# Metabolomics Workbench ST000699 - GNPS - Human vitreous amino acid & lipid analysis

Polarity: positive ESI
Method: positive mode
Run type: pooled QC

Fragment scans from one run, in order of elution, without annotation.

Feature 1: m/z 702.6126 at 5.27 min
strong (>30%): 185.0761 184.0731
medium (5-30%): 684.5522
weak (<5%): 124.9995

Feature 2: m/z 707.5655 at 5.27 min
strong (>30%): 707.5684
medium (5-30%): 648.4962 524.5009
weak (<5%): 518.4973 500.4850 494.4840 184.0718

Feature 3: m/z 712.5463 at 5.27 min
strong (>30%): 712.5447 701.5563 664.4703 184.0735
medium (5-30%): 653.4608 540.4734
weak (<5%): 500.4761

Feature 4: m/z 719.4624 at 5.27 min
strong (>30%): 702.4518 219.1734 184.0737
medium (5-30%): 719.4700 702.4893 617.1696 496.2724
weak (<5%): 203.1463

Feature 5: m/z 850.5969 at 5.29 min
strong (>30%): 850.5889 832.5859
medium (5-30%): 791.5397 791.4725 667.5298 667.4673 184.0749
weak (<5%): 791.5157 791.4952 788.5244

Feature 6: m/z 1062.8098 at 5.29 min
strong (>30%): 1062.8201 723.5637 723.5291 701.5551
medium (5-30%): 724.5278 701.5919 414.2736 184.0796

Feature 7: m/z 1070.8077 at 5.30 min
strong (>30%): 1070.8105
medium (5-30%): 723.5409 720.5273 680.3762 679.3766 679.3455
weak (<5%): 1008.5359 964.4979 776.5283 726.5103 724.5658 723.5632 680.3416 59.0627

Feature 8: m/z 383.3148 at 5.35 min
strong (>30%): 366.3736
medium (5-30%): 349.3443 325.2902
weak (<5%): 331.3458 254.2463

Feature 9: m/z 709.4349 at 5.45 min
strong (>30%): 709.4333
medium (5-30%): 679.5006 669.4340 506.4905 488.4804 59.0628
weak (<5%): 707.5640 690.5596 680.0189 622.3528 621.3223 507.5309 507.4822 489.4853 488.5095 455.7973 346.0135 280.2626 250.2498 184.0769 104.1049 88.1115

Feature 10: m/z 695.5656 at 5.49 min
strong (>30%): 695.5585 580.5382
medium (5-30%): 636.4933 512.5020
weak (<5%): 678.5110 530.5187 482.4933 407.2513 59.0640

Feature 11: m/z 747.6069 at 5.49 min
strong (>30%): 747.5987 689.5599 184.0730
weak (<5%): 730.5349 729.5790

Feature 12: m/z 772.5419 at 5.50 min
strong (>30%): 772.5475 712.5451
medium (5-30%): 653.4802 184.0741
weak (<5%): 752.5234 742.5032 731.5394 714.5493 711.5393 653.4482 528.4667

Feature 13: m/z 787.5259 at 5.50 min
strong (>30%): 787.5239
medium (5-30%): 646.4893 444.2136
weak (<5%): 756.5212 729.6301 729.5835 729.5481 728.4544 504.7161 503.2982 451.2886 444.2480 397.2968 350.1726 184.0779

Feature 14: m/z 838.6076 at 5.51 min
strong (>30%): 838.6196 780.5549
medium (5-30%): 184.0719
weak (<5%): 820.6268 820.5995 753.5309

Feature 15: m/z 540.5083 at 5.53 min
strong (>30%): 540.5063
medium (5-30%): 523.4443 523.4241 327.2032 59.0619
weak (<5%): 327.2141 131.0654

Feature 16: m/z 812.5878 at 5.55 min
strong (>30%): 812.5858 754.5363
medium (5-30%): 794.5963 184.0732

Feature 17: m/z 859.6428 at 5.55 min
strong (>30%): 859.6393 413.2658
medium (5-30%): 469.3650 469.3319

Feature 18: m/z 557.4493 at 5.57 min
strong (>30%): 557.4540 59.0625
medium (5-30%): 522.4351
weak (<5%): 356.0806

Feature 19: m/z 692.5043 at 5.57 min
strong (>30%): 184.0745
medium (5-30%): 545.3724

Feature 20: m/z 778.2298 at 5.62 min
strong (>30%): 778.2322 719.4666 595.4715
medium (5-30%): 758.5774 758.5511 757.5696 757.5312 756.5376 752.5125 743.1940 616.1740 573.4822 505.1039 446.1152 373.0948 372.1038 371.1020 357.0671 356.0785 355.0686 184.0728 146.9808

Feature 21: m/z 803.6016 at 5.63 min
strong (>30%): 744.4648 620.4717 413.2674
medium (5-30%): 743.4721 619.4643 598.4960 184.0733
weak (<5%): 146.9818

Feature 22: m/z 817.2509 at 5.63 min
strong (>30%): 758.5612 620.4667
medium (5-30%): 817.2440 800.5137 794.4933 780.5553 779.5563 778.5353 759.5559 757.5804 757.5579 756.5596 720.4561 598.4841 595.4599 470.2281 219.1716 184.0725 179.1068 59.0638
weak (<5%): 778.5581 146.9819

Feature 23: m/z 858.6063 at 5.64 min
strong (>30%): 800.5833 757.5542 184.0730
medium (5-30%): 855.7786 836.4959 814.5089 799.5352 798.5464 778.5240 767.4756 756.5751 756.5520 544.3396 59.0627
weak (<5%): 826.5900 817.4370 812.5416 779.5496 757.6298 542.3224 262.0518

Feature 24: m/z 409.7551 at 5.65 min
strong (>30%): 409.7523 343.1965 149.0241
medium (5-30%): 392.2889 167.0333 150.0279
weak (<5%): 122.0329 59.0600

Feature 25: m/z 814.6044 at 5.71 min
strong (>30%): 756.5547
medium (5-30%): 814.5960 184.0729
weak (<5%): 755.4645 631.4701

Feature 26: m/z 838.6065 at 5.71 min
strong (>30%): 780.5535
medium (5-30%): 838.6068 184.0718

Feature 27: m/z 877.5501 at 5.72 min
strong (>30%): 877.5570
medium (5-30%): 818.4866 817.4734 779.5150 694.4763
weak (<5%): 694.4967 184.0660

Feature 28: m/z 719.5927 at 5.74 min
strong (>30%): 719.5917 184.0725
medium (5-30%): 701.5823 185.0763
weak (<5%): 186.0777

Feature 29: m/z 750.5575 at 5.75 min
strong (>30%): 750.5607 703.5715 184.0726

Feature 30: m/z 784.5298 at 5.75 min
strong (>30%): 219.1736 184.0721
medium (5-30%): 766.5383 187.0790 186.0765 185.0760
weak (<5%): 625.5065

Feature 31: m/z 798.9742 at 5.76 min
strong (>30%): 782.5693 781.5507 780.5622 184.0713
medium (5-30%): 782.5338 740.5300 391.2825 219.1748 185.0791

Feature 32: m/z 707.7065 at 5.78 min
strong (>30%): 186.0774 185.0765 184.0729
medium (5-30%): 689.5747 187.0807

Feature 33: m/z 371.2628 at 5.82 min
strong (>30%): 371.2648 362.2573
medium (5-30%): 356.2601 354.3659 264.2689 180.9573 162.9452 118.9226
weak (<5%): 362.2780 278.1599 240.0316 239.1444 222.0217 184.0746 166.0693 136.9319 110.0964 104.1067 86.0950

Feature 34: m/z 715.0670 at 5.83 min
strong (>30%): 715.0623 704.5721 703.5696 667.4912 666.4776 542.4876 184.0724
medium (5-30%): 573.4918 543.4879 521.5106 520.5086
weak (<5%): 685.5193 502.4973 502.4721 185.0767

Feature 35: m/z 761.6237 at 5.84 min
strong (>30%): 703.5731
medium (5-30%): 761.6277 184.0725

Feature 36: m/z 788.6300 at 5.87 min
strong (>30%): 788.6258
medium (5-30%): 647.5033 184.0732
weak (<5%): 770.6159 729.5021 728.5212 605.5094 599.5032

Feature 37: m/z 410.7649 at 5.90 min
strong (>30%): 319.1953
medium (5-30%): 410.7660 345.2136 337.2074 321.2090 317.1790 163.0166
weak (<5%): 150.0277 86.0977

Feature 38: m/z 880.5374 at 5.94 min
strong (>30%): 880.5439 603.5347
medium (5-30%): 863.5663
weak (<5%): 820.5236

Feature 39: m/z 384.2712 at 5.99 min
strong (>30%): 384.2728 375.2668 162.9467
medium (5-30%): 262.2518 240.0327 184.0699
weak (<5%): 349.3535 323.9920 322.2440 288.9226 118.9229 104.1093 98.9770 81.0752 59.0748

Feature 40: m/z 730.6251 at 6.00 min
strong (>30%): 184.0733
medium (5-30%): 712.5810 185.0762
weak (<5%): 728.2443

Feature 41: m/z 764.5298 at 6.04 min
strong (>30%): 623.5024 184.0735
medium (5-30%): 337.2777
weak (<5%): 762.0902 524.3182 339.2887

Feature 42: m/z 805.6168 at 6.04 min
strong (>30%): 805.6151 184.0734
medium (5-30%): 782.5730 746.4809 745.4829 622.4854
weak (<5%): 802.9483 745.5211 645.4813 621.4912 621.4772 414.2618 146.9825

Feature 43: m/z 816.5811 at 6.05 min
strong (>30%): 816.5758 808.5710 807.5704 806.5685
medium (5-30%): 809.5782 184.0729
weak (<5%): 804.5455 769.4759 758.5657 757.4720 633.4887 623.5081 621.4844 478.3216 185.0766 125.0013

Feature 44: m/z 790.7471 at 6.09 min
strong (>30%): 732.5519 369.3505 184.0727
medium (5-30%): 649.5159 404.3864

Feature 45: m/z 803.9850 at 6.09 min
strong (>30%): 783.5742 782.5697 184.0725
medium (5-30%): 784.5694 621.4835 413.2679 185.0747
weak (<5%): 603.5435

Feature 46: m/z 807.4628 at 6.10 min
strong (>30%): 184.0727
medium (5-30%): 804.9720 185.0758
weak (<5%): 124.9993

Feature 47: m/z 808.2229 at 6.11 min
strong (>30%): 184.0730
medium (5-30%): 185.0755
weak (<5%): 124.9994

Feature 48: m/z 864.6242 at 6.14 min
strong (>30%): 864.6371 806.5668 540.5386 526.3301 522.5211
medium (5-30%): 846.6596 846.6302 846.5787 804.5466 804.5247 782.5685 781.5903 669.4135 478.3289 184.0714
weak (<5%): 608.3139

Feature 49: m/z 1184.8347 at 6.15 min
strong (>30%): 1184.8411 805.5499 804.5518 782.5686
medium (5-30%): 828.5367 783.5900 783.5621 770.5621 759.5811 758.5712 745.4706 622.4841 184.0737
weak (<5%): 806.5653 794.5863 745.4982 621.4835

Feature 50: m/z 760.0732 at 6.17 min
strong (>30%): 185.0755 184.0725
medium (5-30%): 757.1297 124.9998
weak (<5%): 86.0976

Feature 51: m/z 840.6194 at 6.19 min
strong (>30%): 782.5662
medium (5-30%): 840.6085 184.0731
weak (<5%): 780.5463 502.3269

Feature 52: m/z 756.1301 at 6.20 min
strong (>30%): 184.0724
medium (5-30%): 185.0759
weak (<5%): 125.0024

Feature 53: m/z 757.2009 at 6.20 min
strong (>30%): 184.0737
medium (5-30%): 575.5093 124.9995
weak (<5%): 721.5845 185.0743

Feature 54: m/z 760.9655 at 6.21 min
strong (>30%): 186.0772 185.0754 184.0727
medium (5-30%): 758.1324 124.9997
weak (<5%): 86.0974

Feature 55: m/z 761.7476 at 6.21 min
strong (>30%): 186.0774 185.0760 184.0730
medium (5-30%): 759.1282 187.0802

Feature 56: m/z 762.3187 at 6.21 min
strong (>30%): 185.0760 184.0728
medium (5-30%): 759.5693 758.5665 186.0773 124.9993
weak (<5%): 759.1357 187.0800 86.0978

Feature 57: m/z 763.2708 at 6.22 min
strong (>30%): 760.5772 186.0776 185.0774 184.0720
medium (5-30%): 761.5828 760.1434 759.5662 758.5595 749.6068 575.5093 187.0841 124.9951 86.0978
weak (<5%): 760.1949 185.8768

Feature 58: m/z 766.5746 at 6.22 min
strong (>30%): 766.5660 625.5107
medium (5-30%): 758.5677 624.5068 623.5027 184.0728

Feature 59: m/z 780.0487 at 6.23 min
strong (>30%): 759.5705 758.5662 184.0728
medium (5-30%): 760.5728 185.0761
weak (<5%): 721.4861 597.4850

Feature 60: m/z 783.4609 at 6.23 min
strong (>30%): 184.0733
medium (5-30%): 185.0760
weak (<5%): 781.0615 124.9994

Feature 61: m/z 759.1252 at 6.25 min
strong (>30%): 184.0728
medium (5-30%): 756.1318 125.0000
weak (<5%): 185.0752 86.0977

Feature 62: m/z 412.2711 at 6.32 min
strong (>30%): 412.2736 320.1972 319.1961
medium (5-30%): 339.2292 337.1979 322.2090 321.2061 124.9994 86.0971
weak (<5%): 340.2347 337.2164 87.1032 71.9534

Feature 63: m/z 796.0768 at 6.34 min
strong (>30%): 785.5884 784.5818 184.0733
medium (5-30%): 796.0771 790.5724 748.5009 747.4875 624.5049 623.4989
weak (<5%): 601.5185 502.3274
